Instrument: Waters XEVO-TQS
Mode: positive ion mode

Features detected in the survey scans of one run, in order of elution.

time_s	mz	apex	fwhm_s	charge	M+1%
124	149.336	3.9e6	11	-	-
124	194.908	3.5e6	4	-	-
124	300.836	3.2e6	18	-	-
124	300.772	3.2e6	24	-	-
125	194.972	6.4e6	7	-	-
125	142.935	4.3e6	50	-	-
125	142.551	4.0e6	44	-	-
125	147.992	3.6e6	12	-	-
125	140.951	3.5e6	10	-	-
125	161.369	3.4e6	7	-	-
125	279.074	3.4e6	32	-	-
126	127.766	4.5e6	34	-	-
126	301.092	4.2e6	9	-	-
126	300.964	4.0e6	15	-	-
126	124.182	3.8e6	16	-	-
127	176.474	5.6e6	13	-	-
127	117.845	4.9e6	19	-	-
127	116.181	4.4e6	12	-	-
127	149.592	3.6e6	28	-	-
127	143.832	3.2e6	24	-	-
128	282.787	4.2e6	10	-	-
128	60.369	3.9e6	14	-	-
128	85.971	3.7e6	6	-	-
128	115.925	3.4e6	7	-	-
129	199.004	4.9e6	8	-	-
129	159.257	4.4e6	6	-	-
129	96.404	4.4e6	7	-	-
129	84.947	3.6e6	9	-	-
129	86.035	3.6e6	8	-	-
129	140.759	3.4e6	12	-	-
129	301.028	3.2e6	12	-	-
129	144.024	3.2e6	30	-	-
130	149.976	4.8e6	20	-	-
130	130.006	3.8e6	20	-	-
130	97.492	3.5e6	4	-	-
130	97.300	3.2e6	12	-	-
130	127.574	3.0e6	9	-	-
130	133.911	2.8e6	15	-	-
131	201.756	1.2e7	5	-	-
131	202.332	1.0e7	6	-	-
